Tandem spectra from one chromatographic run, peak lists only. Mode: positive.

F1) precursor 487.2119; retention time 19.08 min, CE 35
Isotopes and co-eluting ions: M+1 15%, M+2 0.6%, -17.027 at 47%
mz 396.9838 intensity 100
mz 469.4660 intensity 60
mz 325.2151 intensity 43
mz 146.9113 intensity 32
mz 388.1759 intensity 21

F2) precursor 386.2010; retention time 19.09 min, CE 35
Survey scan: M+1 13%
mz 340.7098 intensity 100
mz 345.1479 intensity 84
mz 294.9882 intensity 74
mz 369.1270 intensity 58
mz 253.9627 intensity 47
mz 192.9043 intensity 42
mz 241.0284 intensity 37

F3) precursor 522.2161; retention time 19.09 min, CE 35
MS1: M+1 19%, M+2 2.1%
mz 182.0323 intensity 100
mz 183.1586 intensity 49
mz 166.0712 intensity 15
mz 394.1969 intensity 15
mz 164.9187 intensity 9
mz 390.7206 intensity 6
mz 291.1149 intensity 5
mz 505.4465 intensity 4
mz 353.3049 intensity 4
mz 364.2763 intensity 3
mz 413.2863 intensity 3

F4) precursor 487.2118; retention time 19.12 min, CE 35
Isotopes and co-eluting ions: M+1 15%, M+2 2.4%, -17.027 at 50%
mz 396.9529 intensity 100
mz 325.0909 intensity 19
mz 314.6613 intensity 15
mz 245.2468 intensity 12
mz 468.4986 intensity 11
mz 451.0771 intensity 11
mz 426.7028 intensity 11
mz 429.0237 intensity 9

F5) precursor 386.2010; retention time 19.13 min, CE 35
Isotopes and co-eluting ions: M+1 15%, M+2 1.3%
mz 368.0683 intensity 100
mz 294.8726 intensity 86
mz 322.1163 intensity 62
mz 369.1432 intensity 51
mz 340.7025 intensity 46
mz 366.2692 intensity 43
mz 177.8397 intensity 39
mz 192.9818 intensity 35
mz 280.0390 intensity 35
mz 344.8912 intensity 31
mz 287.7640 intensity 31
mz 315.7364 intensity 31
mz 367.0955 intensity 27
mz 339.9390 intensity 27

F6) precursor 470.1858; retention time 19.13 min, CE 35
mz 295.1438 intensity 100

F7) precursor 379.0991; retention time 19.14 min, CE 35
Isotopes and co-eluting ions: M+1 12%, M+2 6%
mz 218.9736 intensity 100
mz 201.0656 intensity 69
mz 362.7715 intensity 56
mz 290.3610 intensity 24
mz 335.0028 intensity 14
mz 241.0240 intensity 13
mz 308.2844 intensity 12
mz 352.4207 intensity 10
mz 355.8985 intensity 10
mz 279.9621 intensity 10
mz 320.9721 intensity 8
mz 294.6812 intensity 8
mz 277.1186 intensity 7
mz 234.1104 intensity 7

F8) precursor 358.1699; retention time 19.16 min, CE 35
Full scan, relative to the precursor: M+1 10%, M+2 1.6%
mz 294.8588 intensity 100
mz 340.7270 intensity 50
mz 258.8329 intensity 30
mz 208.7915 intensity 9
mz 339.8427 intensity 5
mz 114.9990 intensity 5

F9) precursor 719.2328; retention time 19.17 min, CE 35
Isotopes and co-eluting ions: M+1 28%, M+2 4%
mz 614.4958 intensity 100

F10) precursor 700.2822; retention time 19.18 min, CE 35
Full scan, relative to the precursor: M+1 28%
mz 600.2270 intensity 100
mz 530.2258 intensity 94
mz 570.0541 intensity 88
mz 439.2916 intensity 59

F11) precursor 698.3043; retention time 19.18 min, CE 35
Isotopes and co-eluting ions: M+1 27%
mz 680.0547 intensity 100
mz 623.1793 intensity 68
mz 516.2971 intensity 35

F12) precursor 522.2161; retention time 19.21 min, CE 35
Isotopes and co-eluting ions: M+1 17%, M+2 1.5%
mz 182.0734 intensity 100
mz 164.9904 intensity 13

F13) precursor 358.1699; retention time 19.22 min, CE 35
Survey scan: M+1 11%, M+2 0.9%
mz 295.0216 intensity 100
mz 340.7391 intensity 78
mz 258.8887 intensity 29
mz 208.8871 intensity 15
mz 258.1108 intensity 5
mz 277.0340 intensity 3

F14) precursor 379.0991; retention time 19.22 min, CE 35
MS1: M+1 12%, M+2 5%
mz 219.1122 intensity 100
mz 363.1467 intensity 89
mz 200.9730 intensity 73
mz 339.0555 intensity 21
mz 294.3315 intensity 15
mz 273.1740 intensity 12
mz 275.2313 intensity 12
mz 334.9858 intensity 11
mz 209.9498 intensity 10
mz 344.9782 intensity 8
mz 261.1115 intensity 8
mz 334.0607 intensity 8

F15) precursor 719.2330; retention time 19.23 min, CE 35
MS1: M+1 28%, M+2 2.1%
mz 485.6035 intensity 100
mz 686.5898 intensity 69

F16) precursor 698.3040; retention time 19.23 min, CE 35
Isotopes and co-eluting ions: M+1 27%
mz 546.2628 intensity 100

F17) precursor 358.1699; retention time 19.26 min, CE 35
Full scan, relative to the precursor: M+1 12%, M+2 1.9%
mz 294.9512 intensity 100
mz 340.7236 intensity 55
mz 258.8099 intensity 28
mz 339.8921 intensity 10
mz 208.8696 intensity 9

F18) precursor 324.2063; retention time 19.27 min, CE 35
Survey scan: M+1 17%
mz 268.1616 intensity 100
mz 212.1501 intensity 4

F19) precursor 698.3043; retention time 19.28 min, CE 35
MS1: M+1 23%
mz 650.4171 intensity 100

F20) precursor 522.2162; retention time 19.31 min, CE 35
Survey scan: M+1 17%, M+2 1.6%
mz 181.9641 intensity 100
mz 165.0610 intensity 12

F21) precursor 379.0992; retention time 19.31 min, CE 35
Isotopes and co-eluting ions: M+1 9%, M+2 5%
mz 361.2369 intensity 100
mz 333.0697 intensity 49
mz 305.2565 intensity 27
mz 360.3412 intensity 27
mz 231.1044 intensity 23
mz 235.0451 intensity 21
mz 247.2165 intensity 19
mz 298.1756 intensity 18

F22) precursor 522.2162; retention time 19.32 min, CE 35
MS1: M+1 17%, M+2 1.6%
mz 182.0986 intensity 100
mz 164.9618 intensity 12
mz 353.9192 intensity 6
mz 395.2217 intensity 3

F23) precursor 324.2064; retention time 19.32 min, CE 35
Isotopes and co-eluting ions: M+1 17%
mz 268.1364 intensity 100

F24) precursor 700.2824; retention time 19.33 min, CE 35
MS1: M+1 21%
mz 529.3572 intensity 100
mz 530.2684 intensity 59

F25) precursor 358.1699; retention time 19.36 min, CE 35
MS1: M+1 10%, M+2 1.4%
mz 324.9144 intensity 100
mz 342.8252 intensity 78
mz 341.8712 intensity 19
mz 289.1483 intensity 13
mz 306.7698 intensity 11
mz 294.2786 intensity 9
mz 276.7457 intensity 8
mz 198.1079 intensity 7
mz 162.9924 intensity 6
mz 295.1039 intensity 5
mz 179.9550 intensity 3

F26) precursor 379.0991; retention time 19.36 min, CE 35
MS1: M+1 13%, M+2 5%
mz 360.9604 intensity 100
mz 294.0973 intensity 13
mz 282.7516 intensity 12
mz 274.8422 intensity 8
mz 289.9746 intensity 7
mz 333.2014 intensity 6

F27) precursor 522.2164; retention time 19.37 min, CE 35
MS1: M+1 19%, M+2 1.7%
mz 182.0790 intensity 100
mz 165.1139 intensity 16
mz 362.0662 intensity 6
mz 395.1351 intensity 4

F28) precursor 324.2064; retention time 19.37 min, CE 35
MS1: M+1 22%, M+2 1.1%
mz 268.1197 intensity 100

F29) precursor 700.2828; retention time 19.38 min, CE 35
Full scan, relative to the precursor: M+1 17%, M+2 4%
mz 484.2222 intensity 100
mz 378.0040 intensity 48
mz 530.2559 intensity 38

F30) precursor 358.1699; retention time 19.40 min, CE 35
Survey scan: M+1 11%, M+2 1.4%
mz 342.9016 intensity 100
mz 324.9937 intensity 91
mz 324.3727 intensity 31
mz 288.8094 intensity 18
mz 341.8244 intensity 15
mz 294.1446 intensity 11
mz 179.9911 intensity 8
mz 126.9876 intensity 6
mz 258.7238 intensity 4
mz 162.8290 intensity 3
mz 302.1651 intensity 3

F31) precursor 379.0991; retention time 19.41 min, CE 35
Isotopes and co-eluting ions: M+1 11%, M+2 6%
mz 361.1183 intensity 100
mz 246.9201 intensity 47
mz 257.3158 intensity 45
mz 216.2325 intensity 40
mz 298.1697 intensity 21
mz 219.1729 intensity 16
mz 343.3229 intensity 15
mz 222.9384 intensity 10

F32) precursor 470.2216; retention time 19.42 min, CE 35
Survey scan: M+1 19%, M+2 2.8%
mz 264.4290 intensity 100
mz 453.8604 intensity 100
mz 369.0443 intensity 42
mz 355.1771 intensity 38

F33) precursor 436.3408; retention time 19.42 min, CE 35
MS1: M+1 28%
mz 391.0334 intensity 100

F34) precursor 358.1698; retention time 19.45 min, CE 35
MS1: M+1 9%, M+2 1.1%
mz 324.9571 intensity 100
mz 342.9330 intensity 95
mz 306.8759 intensity 14
mz 288.9867 intensity 14
mz 324.2279 intensity 11
mz 276.7870 intensity 8
mz 341.4021 intensity 8
mz 179.9113 intensity 7
mz 342.0448 intensity 6
mz 162.9481 intensity 5
mz 198.1627 intensity 5
mz 314.2298 intensity 4
mz 288.3596 intensity 4
mz 294.2915 intensity 4

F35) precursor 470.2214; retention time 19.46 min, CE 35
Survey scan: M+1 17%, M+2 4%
mz 289.1762 intensity 100
mz 395.0294 intensity 81
mz 276.4362 intensity 69
mz 434.1171 intensity 62

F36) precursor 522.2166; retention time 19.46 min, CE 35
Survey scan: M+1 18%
mz 182.0833 intensity 100
mz 183.0253 intensity 55
mz 394.0319 intensity 23
mz 361.1921 intensity 13
mz 442.2391 intensity 10
mz 403.3083 intensity 7
mz 504.9859 intensity 7
mz 352.8250 intensity 7
mz 259.1566 intensity 6
mz 313.9729 intensity 6
mz 315.0927 intensity 6
mz 165.9399 intensity 5
mz 263.1975 intensity 5
mz 345.0838 intensity 4

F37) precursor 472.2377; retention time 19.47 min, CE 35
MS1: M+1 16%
mz 367.9023 intensity 100
mz 340.8883 intensity 92
mz 410.1211 intensity 92
mz 428.2619 intensity 75

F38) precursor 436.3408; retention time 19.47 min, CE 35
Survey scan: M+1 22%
mz 391.1014 intensity 100
mz 389.9685 intensity 11
mz 320.8674 intensity 4

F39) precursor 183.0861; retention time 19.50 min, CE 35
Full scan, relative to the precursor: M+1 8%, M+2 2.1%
mz 164.9201 intensity 100
mz 146.9451 intensity 61
mz 141.9607 intensity 13
mz 128.9801 intensity 11
mz 165.9866 intensity 7
mz 68.9485 intensity 4
mz 98.8762 intensity 3

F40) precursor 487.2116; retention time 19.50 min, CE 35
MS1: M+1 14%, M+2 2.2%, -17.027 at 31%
mz 396.9837 intensity 100
mz 410.4789 intensity 60
mz 353.0750 intensity 48
mz 395.7033 intensity 41
mz 146.9239 intensity 37
mz 306.9648 intensity 37

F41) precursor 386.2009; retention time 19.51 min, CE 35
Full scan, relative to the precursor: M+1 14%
mz 294.7073 intensity 100
mz 368.4176 intensity 93
mz 290.0965 intensity 74
mz 259.1072 intensity 74
mz 273.9256 intensity 60
mz 324.7791 intensity 56
mz 330.3453 intensity 52
mz 251.8031 intensity 52
mz 240.1669 intensity 48
mz 358.2223 intensity 44
mz 328.1738 intensity 41
mz 282.7381 intensity 41
mz 326.2454 intensity 41
mz 281.1592 intensity 37
mz 339.9673 intensity 37
mz 181.9485 intensity 33

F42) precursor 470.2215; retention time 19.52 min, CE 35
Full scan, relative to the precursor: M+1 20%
mz 180.9622 intensity 100
mz 425.9331 intensity 85
mz 379.0914 intensity 70

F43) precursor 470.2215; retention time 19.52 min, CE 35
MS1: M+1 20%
mz 464.0121 intensity 100
mz 426.4737 intensity 78
mz 298.3042 intensity 73
mz 264.2392 intensity 52
mz 310.2719 intensity 52
mz 249.0797 intensity 48

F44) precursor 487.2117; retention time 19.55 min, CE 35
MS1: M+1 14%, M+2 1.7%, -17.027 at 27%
mz 397.0494 intensity 100
mz 470.0783 intensity 41
mz 459.4855 intensity 30
mz 259.1336 intensity 30
mz 319.1956 intensity 27
mz 413.1498 intensity 25
mz 360.3358 intensity 21

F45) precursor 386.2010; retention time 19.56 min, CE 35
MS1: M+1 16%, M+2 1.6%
mz 294.9103 intensity 100
mz 325.9807 intensity 55
mz 322.0888 intensity 25
mz 282.2906 intensity 25
mz 368.4120 intensity 23
mz 132.1213 intensity 16
mz 223.9675 intensity 16

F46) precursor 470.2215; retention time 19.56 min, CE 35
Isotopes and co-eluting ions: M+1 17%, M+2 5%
mz 424.2467 intensity 100
mz 349.1203 intensity 52
mz 425.2105 intensity 45
mz 379.1354 intensity 39
mz 441.9616 intensity 32

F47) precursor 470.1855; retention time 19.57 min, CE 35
mz 341.3711 intensity 100
mz 424.2440 intensity 73
mz 340.6868 intensity 54
mz 253.1177 intensity 50
mz 451.6939 intensity 46

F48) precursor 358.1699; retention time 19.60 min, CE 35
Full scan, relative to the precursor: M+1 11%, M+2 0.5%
mz 294.9724 intensity 100
mz 340.8715 intensity 60
mz 259.1277 intensity 15
mz 208.7711 intensity 11
mz 294.2081 intensity 11
mz 339.9890 intensity 8
mz 114.9726 intensity 4

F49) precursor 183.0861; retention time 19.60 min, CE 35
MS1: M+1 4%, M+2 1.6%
mz 164.9455 intensity 100
mz 146.9327 intensity 63
mz 141.9318 intensity 12
mz 128.9383 intensity 10
mz 166.0251 intensity 5
mz 110.9551 intensity 3
mz 68.9546 intensity 3

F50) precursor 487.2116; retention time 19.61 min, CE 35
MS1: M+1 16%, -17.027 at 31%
mz 397.0598 intensity 100
mz 289.1763 intensity 21
mz 420.9516 intensity 21
mz 442.8510 intensity 20
mz 355.4308 intensity 18

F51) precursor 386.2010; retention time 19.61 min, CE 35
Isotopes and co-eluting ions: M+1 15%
mz 295.0809 intensity 100
mz 368.1757 intensity 71
mz 340.9590 intensity 66
mz 365.0735 intensity 55
mz 366.0241 intensity 46
mz 369.3922 intensity 32

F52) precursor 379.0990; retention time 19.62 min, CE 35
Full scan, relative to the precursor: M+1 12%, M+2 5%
mz 219.0602 intensity 100
mz 201.1034 intensity 96
mz 362.9660 intensity 77
mz 318.7136 intensity 20
mz 320.2082 intensity 13
mz 246.2495 intensity 12
mz 249.3023 intensity 11
mz 344.9509 intensity 11
mz 211.0005 intensity 10
mz 290.1624 intensity 10
mz 181.1165 intensity 9
mz 362.2327 intensity 8
mz 280.2942 intensity 7

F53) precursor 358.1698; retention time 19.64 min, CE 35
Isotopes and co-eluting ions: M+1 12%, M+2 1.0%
mz 294.8923 intensity 100
mz 340.7003 intensity 55
mz 258.9132 intensity 25
mz 209.0808 intensity 9
mz 258.2856 intensity 4

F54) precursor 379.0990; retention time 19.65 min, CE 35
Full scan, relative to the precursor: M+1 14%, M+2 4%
mz 219.0096 intensity 100
mz 200.8925 intensity 79
mz 362.9424 intensity 72
mz 275.1020 intensity 23
mz 210.1121 intensity 19
mz 235.0886 intensity 15
mz 290.0234 intensity 15
mz 291.0341 intensity 14
mz 309.1381 intensity 13
mz 320.7834 intensity 13
mz 346.9329 intensity 10
mz 337.1257 intensity 9

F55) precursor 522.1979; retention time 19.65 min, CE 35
mz 182.0213 intensity 100
mz 342.7035 intensity 13
mz 164.9772 intensity 11
mz 324.9852 intensity 4
mz 146.8896 intensity 3
mz 374.8615 intensity 3
mz 486.9935 intensity 3

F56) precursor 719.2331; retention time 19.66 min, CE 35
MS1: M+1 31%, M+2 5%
mz 669.8862 intensity 100
mz 437.0463 intensity 43
mz 596.7285 intensity 38
mz 556.9252 intensity 30

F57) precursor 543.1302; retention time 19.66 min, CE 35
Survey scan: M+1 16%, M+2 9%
mz 381.1155 intensity 100
mz 397.0679 intensity 10
mz 525.1457 intensity 4

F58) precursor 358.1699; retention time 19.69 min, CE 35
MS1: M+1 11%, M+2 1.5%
mz 295.0130 intensity 100
mz 340.8900 intensity 58
mz 258.7337 intensity 32
mz 340.1557 intensity 21
mz 208.9050 intensity 13
mz 115.0268 intensity 5

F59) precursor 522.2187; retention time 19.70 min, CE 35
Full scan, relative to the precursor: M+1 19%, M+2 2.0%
mz 182.1002 intensity 100
mz 342.9500 intensity 12
mz 164.9759 intensity 10
mz 324.9979 intensity 10

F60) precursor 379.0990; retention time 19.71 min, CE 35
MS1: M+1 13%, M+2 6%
mz 219.0581 intensity 100
mz 363.1241 intensity 92
mz 201.0649 intensity 75
mz 362.1334 intensity 55
mz 335.1047 intensity 24
mz 276.7421 intensity 21
mz 371.3972 intensity 19
mz 337.3073 intensity 19
mz 261.2115 intensity 19
mz 300.1879 intensity 17
mz 364.1250 intensity 12

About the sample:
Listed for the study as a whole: Petroselinum crispum, blank sample
Instrument: LTQ-FT (Thermo Fisher Scientific)
This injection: tissue: root; treatment: cultivation shelf grown, 34S labeled; organism: Petroselinum crispum; cultivar: Paramount
Study: LC-MS analysis of parsley
